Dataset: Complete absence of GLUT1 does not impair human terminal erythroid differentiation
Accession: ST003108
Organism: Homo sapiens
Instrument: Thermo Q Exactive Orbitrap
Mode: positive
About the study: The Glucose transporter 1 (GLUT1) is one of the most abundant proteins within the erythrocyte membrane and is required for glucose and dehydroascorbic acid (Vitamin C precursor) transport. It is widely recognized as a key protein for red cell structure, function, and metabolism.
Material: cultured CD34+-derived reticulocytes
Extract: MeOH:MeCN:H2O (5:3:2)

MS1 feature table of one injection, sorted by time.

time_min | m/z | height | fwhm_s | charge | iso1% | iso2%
2.29 | 169.145 | 1.1e4 | 7 | - | - | -
2.29 | 392.287 | 9.0e3 | 8 | - | - | -
2.29 | 414.269 | 8.1e3 | 7 | - | - | -
2.29 | 528.410 | 7.2e4 | 2 | - | - | -
2.29 | 521.117 | 3.6e4 | 3 | - | - | -
2.29 | 82.946 | 3.5e4 | 37 | - | - | -
2.29 | 546.373 | 2.6e4 | 2 | - | - | -
2.29 | 291.229 | 2.4e4 | 3 | - | - | -
2.29 | 424.219 | 8.2e3 | 7 | - | - | -
2.30 | 440.358 | 1.1e5 | 2 | - | - | -
2.30 | 484.384 | 1.0e5 | 2 | - | - | -
2.30 | 445.313 | 9.0e4 | 2 | - | - | -
2.30 | 489.339 | 5.4e4 | 2 | - | - | -
2.30 | 526.838 | 4.5e4 | 2 | - | - | -
2.30 | 468.389 | 2.5e4 | 3 | - | - | -
2.30 | 529.313 | 1.8e4 | 3 | - | - | -
2.30 | 801.554 | 7.1e3 | 5 | - | - | -
2.31 | 695.412 | 1.2e5 | 2 | 1 | 47 | -
2.31 | 401.287 | 1.1e5 | 2 | - | - | -
2.31 | 396.331 | 7.0e4 | 2 | - | - | -
2.31 | 259.169 | 5.9e4 | 2 | - | - | -
2.31 | 690.457 | 5.6e4 | 2 | - | - | -
2.31 | 399.358 | 5.5e4 | 3 | 1 | 23 | -
2.31 | 504.825 | 3.4e4 | 2 | - | - | -
2.31 | 502.347 | 3.1e4 | 2 | - | - | -
2.31 | 528.308 | 2.9e4 | 4 | - | - | -
2.31 | 424.363 | 2.6e4 | 2 | - | - | -
2.31 | 421.340 | 1.9e4 | 3 | - | - | -
2.32 | 357.261 | 1.5e5 | 3 | 1 | 21 | -
2.32 | 291.253 | 1.2e5 | 2 | - | - | -
2.32 | 80.949 | 1.0e5 | 36 | - | - | -
2.32 | 336.310 | 7.5e4 | 2 | - | - | -
2.32 | 352.305 | 6.8e4 | 2 | - | - | -
2.32 | 308.279 | 6.0e4 | 2 | - | - | -
2.32 | 482.812 | 5.2e4 | 2 | 2 | 59 | -
2.32 | 335.279 | 5.1e4 | 2 | - | - | -
2.32 | 380.337 | 4.0e4 | 3 | - | - | -
2.32 | 480.334 | 3.7e4 | 2 | - | - | -
2.32 | 485.290 | 1.7e4 | 2 | - | - | -
2.32 | 289.201 | 1.1e4 | 15 | - | - | -
2.32 | 836.667 | 1.1e4 | 22 | - | - | -
2.32 | 130.050 | 7.1e3 | 6 | - | - | -
2.33 | 328.321 | 8.5e4 | 4 | 1 | 23 | -
2.33 | 247.227 | 6.4e4 | 2 | - | - | -
2.33 | 271.169 | 1.6e4 | 2 | - | - | -
2.33 | 840.523 | 7.7e3 | 9 | - | - | -
2.34 | 283.263 | 9.6e4 | 3 | 1 | 20 | -
2.34 | 265.252 | 3.3e4 | 3 | - | - | -
2.34 | 425.338 | 2.8e4 | 3 | - | - | -
2.34 | 345.237 | 1.8e4 | 2 | - | - | -
2.34 | 261.088 | 9.0e3 | 30 | - | - | -
2.34 | 318.167 | 7.4e3 | 9 | - | - | -
2.35 | 321.240 | 7.8e4 | 5 | 1 | 22 | -
2.35 | 281.247 | 5.7e4 | 3 | 1 | 20 | -
2.35 | 299.258 | 4.4e4 | 4 | - | - | -
2.35 | 436.799 | 2.9e4 | 2 | - | - | -
2.35 | 403.357 | 1.9e4 | 3 | - | - | -
2.35 | 693.397 | 1.7e4 | 3 | - | - | -
2.35 | 343.222 | 1.6e4 | 2 | - | - | -
2.35 | 841.574 | 1.2e4 | 15 | - | - | -
2.35 | 833.647 | 1.1e4 | 8 | - | - | -
2.35 | 253.252 | 7.9e3 | 4 | - | - | -
2.36 | 706.451 | 9.6e4 | 2 | - | - | -
2.36 | 734.483 | 6.7e4 | 2 | - | - | -
2.36 | 283.224 | 3.8e4 | 2 | - | - | -
2.36 | 284.294 | 3.2e4 | 4 | - | - | -
2.36 | 722.505 | 2.8e4 | 3 | - | - | -
2.36 | 736.490 | 1.7e4 | 3 | - | - | -
2.36 | 170.154 | 6.8e3 | 8 | - | - | -
2.36 | 392.287 | 6.5e3 | 6 | - | - | -
2.36 | 202.180 | 6.3e3 | 3 | - | - | -
2.36 | 634.451 | 4.0e4 | 2 | - | - | -
2.36 | 678.478 | 3.1e4 | 3 | - | - | -
2.36 | 520.435 | 2.3e4 | 5 | 1 | 34 | -
2.36 | 355.245 | 1.3e4 | 3 | - | - | -
2.36 | 778.535 | 9.0e3 | 12 | - | - | -
2.36 | 754.059 | 6.7e3 | 4 | - | - | -
2.36 | 835.602 | 6.5e3 | 5 | - | - | -
2.37 | 674.504 | 5.9e4 | 2 | - | - | -
2.37 | 590.425 | 3.0e4 | 2 | - | - | -
2.37 | 96.922 | 1.1e4 | 16 | - | - | -
2.38 | 630.478 | 9.8e4 | 2 | - | - | -
2.38 | 635.433 | 4.2e4 | 2 | - | - | -
2.38 | 546.398 | 2.5e4 | 2 | - | - | -
2.38 | 401.341 | 1.8e4 | 4 | - | - | -
2.39 | 586.452 | 1.6e5 | 2 | 1 | 29 | -
2.39 | 591.407 | 7.3e4 | 2 | - | - | -
2.39 | 507.329 | 2.7e4 | 2 | - | - | -
2.39 | 363.250 | 2.1e4 | 2 | - | - | -
2.39 | 502.373 | 2.1e4 | 2 | - | - | -
2.39 | 711.540 | 1.5e4 | 26 | - | - | -
2.39 | 773.621 | 9.3e3 | 32 | - | - | -
2.39 | 369.351 | 8.6e3 | 8 | - | - | -
2.39 | 786.655 | 8.5e3 | 31 | - | - | -
2.39 | 799.540 | 7.7e3 | 9 | - | - | -
2.40 | 542.425 | 1.7e5 | 2 | 1 | 27 | -
2.40 | 751.438 | 7.6e4 | 1 | 1 | 52 | -
2.40 | 547.381 | 7.6e4 | 2 | - | - | -
2.40 | 746.482 | 4.3e4 | 1 | - | - | -
2.40 | 419.276 | 1.9e4 | 2 | - | - | -
2.41 | 167.055 | 2.5e5 | 2 | - | - | -
2.41 | 298.081 | 2.4e5 | 2 | - | - | -
2.41 | 498.399 | 1.9e5 | 2 | 1 | 23 | -
2.41 | 503.355 | 9.0e4 | 2 | 1 | 29 | -
2.41 | 241.074 | 6.0e4 | 2 | - | - | -
2.41 | 150.044 | 5.3e4 | 2 | - | - | -
2.41 | 299.061 | 4.9e4 | 2 | - | - | -
2.41 | 323.077 | 2.1e4 | 2 | - | - | -
2.41 | 526.431 | 2.0e4 | 3 | - | - | -
2.41 | 324.074 | 1.5e4 | 2 | - | - | -
2.41 | 184.985 | 7.0e3 | 13 | - | - | -
2.41 | 172.152 | 5.2e3 | 3 | - | - | -
2.41 | 281.051 | 2.4e5 | 2 | - | - | -
2.41 | 454.373 | 2.3e5 | 2 | 1 | 24 | -
2.41 | 224.063 | 1.8e5 | 2 | - | - | -
2.41 | 459.328 | 1.8e5 | 2 | 1 | 26 | -
2.41 | 299.079 | 1.6e5 | 2 | 1 | 14 | -
2.41 | 322.077 | 1.2e5 | 2 | - | - | -
2.41 | 248.059 | 9.5e4 | 2 | - | - | -
2.41 | 355.069 | 8.5e4 | 2 | 1 | 31 | 18
2.41 | 482.404 | 5.4e4 | 2 | - | - | -
2.41 | 207.033 | 4.8e4 | 2 | - | - | -
2.41 | 429.088 | 4.5e4 | 2 | 1 | 38 | -
2.41 | 191.071 | 4.4e4 | 2 | - | - | -
2.41 | 467.124 | 4.2e4 | 2 | - | - | -
2.41 | 282.050 | 4.2e4 | 2 | - | - | -
2.41 | 283.047 | 3.8e4 | 2 | - | - | -
2.41 | 489.105 | 3.6e4 | 2 | - | - | -
2.41 | 174.040 | 3.2e4 | 2 | - | - | -
2.41 | 264.090 | 2.5e4 | 2 | - | - | -
2.41 | 168.055 | 2.4e4 | 2 | - | - | -
2.41 | 484.150 | 2.2e4 | 2 | - | - | -
2.41 | 543.070 | 2.2e4 | 2 | - | - | -
2.41 | 512.182 | 2.0e4 | 2 | - | - | -
2.41 | 336.277 | 1.7e4 | 26 | - | - | -
2.41 | 505.081 | 1.3e4 | 2 | - | - | -
2.41 | 147.066 | 8.1e3 | 2 | - | - | -
2.42 | 410.347 | 1.9e5 | 2 | 1 | 24 | -
2.42 | 438.378 | 6.0e4 | 2 | - | - | -
2.42 | 495.346 | 5.7e4 | 2 | - | - | -
2.42 | 393.320 | 3.4e4 | 2 | - | - | -
2.42 | 738.505 | 3.0e4 | 10 | 1 | 44 | -
2.42 | 614.339 | 1.6e4 | 10 | - | - | -
2.42 | 147.080 | 1.4e4 | 3 | - | - | -
2.42 | 738.541 | 9.1e3 | 18 | - | - | -
2.42 | 717.589 | 8.8e3 | 7 | - | - | -
2.42 | 774.633 | 8.0e3 | 7 | - | - | -
2.42 | 142.110 | 6.7e3 | 5 | - | - | -
2.43 | 366.321 | 1.2e5 | 2 | - | - | -
2.43 | 530.323 | 1.2e5 | 3 | 1 | 31 | -
2.43 | 305.268 | 9.2e4 | 3 | - | - | -
2.43 | 349.294 | 8.8e4 | 2 | - | - | -
2.43 | 394.352 | 7.1e4 | 2 | - | - | -
2.43 | 350.326 | 6.6e4 | 3 | - | - | -
2.43 | 322.295 | 6.4e4 | 2 | - | - | -
2.43 | 552.305 | 2.9e4 | 3 | 1 | 25 | -
2.43 | 604.311 | 1.4e4 | 4 | - | - | -
2.43 | 809.645 | 1.1e4 | 43 | - | - | -
2.43 | 398.842 | 9.2e3 | 6 | - | - | -
2.44 | 283.224 | 1.3e5 | 3 | - | - | -
2.44 | 228.232 | 5.7e4 | 3 | - | - | -
2.44 | 95.061 | 4.4e4 | 3 | - | - | -
2.44 | 96.056 | 3.4e4 | 10 | - | - | -
2.44 | 71.061 | 3.4e4 | 4 | - | - | -
2.44 | 167.129 | 1.8e4 | 6 | - | - | -
2.44 | 140.118 | 1.7e4 | 6 | - | - | -
2.44 | 454.292 | 1.5e4 | 3 | - | - | -
2.44 | 117.066 | 1.4e4 | 9 | - | - | -
2.44 | 114.103 | 1.2e4 | 5 | - | - | -
2.44 | 101.108 | 1.0e4 | 9 | - | - | -
2.44 | 114.075 | 8.5e3 | 4 | - | - | -
2.44 | 837.680 | 7.1e3 | 15 | - | - | -
2.45 | 267.122 | 1.8e5 | 2 | - | - | -
2.45 | 323.185 | 1.5e5 | 2 | - | - | -
2.45 | 489.247 | 1.3e5 | 2 | - | - | -
2.45 | 527.299 | 7.7e4 | 2 | 1 | 35 | -
2.45 | 639.424 | 5.8e4 | 2 | - | - | -
2.45 | 558.318 | 5.1e4 | 2 | 1 | 30 | -
2.45 | 433.185 | 4.5e4 | 2 | - | - | -
2.45 | 107.050 | 4.0e4 | 2 | - | - | -
2.45 | 747.404 | 3.5e4 | 2 | - | - | -
2.45 | 737.375 | 3.1e4 | 2 | - | - | -
2.45 | 367.335 | 1.6e4 | 6 | - | - | -
2.45 | 194.140 | 1.0e4 | 4 | - | - | -
2.46 | 677.401 | 5.7e4 | 2 | 1 | 46 | -
2.46 | 655.419 | 5.1e4 | 1 | 1 | 44 | -
2.46 | 259.169 | 3.9e4 | 5 | - | - | -
2.46 | 466.292 | 2.4e4 | 4 | 1 | 38 | -
2.46 | 393.297 | 1.1e4 | 32 | - | - | -
2.47 | 357.301 | 1.2e4 | 37 | - | - | -
2.48 | 646.277 | 1.2e4 | 11 | - | - | -
2.48 | 771.570 | 1.1e4 | 25 | - | - | -
2.48 | 736.575 | 9.2e3 | 31 | - | - | -
2.48 | 635.128 | 9.1e3 | 2 | - | - | -
2.48 | 790.619 | 6.8e3 | 13 | - | - | -
2.49 | 140.082 | 2.2e5 | 3 | 1 | 9 | -
2.49 | 72.069 | 1.6e5 | 7 | - | - | -
2.49 | 122.071 | 8.9e4 | 4 | - | - | -
2.49 | 556.441 | 8.9e4 | 5 | 1 | 33 | -
2.49 | 689.558 | 5.6e4 | 34 | - | - | -
